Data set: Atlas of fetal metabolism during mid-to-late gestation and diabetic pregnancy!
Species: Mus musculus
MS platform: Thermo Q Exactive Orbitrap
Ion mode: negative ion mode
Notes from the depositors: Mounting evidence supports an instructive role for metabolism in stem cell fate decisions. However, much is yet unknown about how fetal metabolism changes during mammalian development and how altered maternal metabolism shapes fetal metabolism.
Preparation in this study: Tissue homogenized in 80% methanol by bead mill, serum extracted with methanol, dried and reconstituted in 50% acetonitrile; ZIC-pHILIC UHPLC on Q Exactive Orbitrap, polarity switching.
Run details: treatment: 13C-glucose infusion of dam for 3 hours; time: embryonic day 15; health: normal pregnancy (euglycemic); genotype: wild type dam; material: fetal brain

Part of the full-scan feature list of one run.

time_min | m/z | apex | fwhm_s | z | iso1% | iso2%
6.65 | 105.0541 | 2.4e4 | 286 | - | - | -
6.65 | 188.0661 | 2.1e4 | 16 | - | - | -
6.70 | 326.0633 | 1.3e5 | 16 | - | - | -
6.70 | 252.8829 | 1.2e5 | 29 | - | - | -
6.70 | 348.0857 | 1.0e5 | 19 | - | - | -
6.70 | 299.9913 | 9.8e4 | 19 | - | - | -
6.70 | 372.9690 | 9.3e4 | 29 | - | - | -
6.70 | 260.9968 | 7.7e4 | 19 | - | - | -
6.70 | 262.9948 | 7.0e4 | 19 | - | - | -
6.70 | 305.0436 | 6.6e4 | 42 | - | - | -
6.70 | 280.1027 | 6.4e4 | 22 | - | - | -
6.70 | 325.0932 | 6.3e4 | 16 | - | - | -
6.70 | 227.0043 | 5.8e4 | 19 | - | - | -
6.70 | 214.9950 | 5.7e4 | 29 | - | - | -
6.70 | 346.0061 | 4.8e4 | 16 | - | - | -
6.70 | 301.9883 | 3.4e4 | 13 | - | - | -
6.70 | 332.0738 | 3.3e4 | 19 | - | - | -
6.70 | 327.0852 | 3.1e4 | 38 | - | - | -
6.70 | 250.0920 | 2.6e4 | 13 | - | - | -
6.70 | 379.0140 | 2.4e4 | 19 | - | - | -
6.70 | 337.0398 | 2.4e4 | 32 | - | - | -
6.70 | 191.0256 | 2.4e4 | 13 | - | - | -
6.76 | 290.0870 | 2.1e5 | 16 | - | - | -
6.76 | 286.9108 | 2.0e5 | 22 | - | - | -
6.76 | 144.0048 | 1.9e5 | 26 | - | - | -
6.76 | 294.9922 | 1.7e5 | 32 | - | - | -
6.76 | 118.0829 | 1.7e5 | 16 | - | - | -
6.76 | 248.0528 | 1.6e5 | 32 | 1 | 29 | -
6.76 | 178.0051 | 1.6e5 | 13 | - | - | -
6.76 | 187.0903 | 1.3e5 | 23 | - | - | -
6.76 | 225.0641 | 1.3e5 | 16 | - | - | -
6.76 | 185.0109 | 1.2e5 | 19 | - | - | -
6.76 | 244.0217 | 1.2e5 | 22 | - | - | -
6.76 | 71.0123 | 1.2e5 | 104 | - | - | -
6.76 | 131.0446 | 1.2e5 | 19 | - | - | -
6.76 | 209.9327 | 1.2e5 | 19 | - | - | -
6.76 | 311.1074 | 9.7e4 | 16 | - | - | -
6.76 | 182.9709 | 9.6e4 | 411 | - | - | -
6.76 | 220.0570 | 9.4e4 | 16 | - | - | -
6.76 | 183.0272 | 8.7e4 | 54 | - | - | -
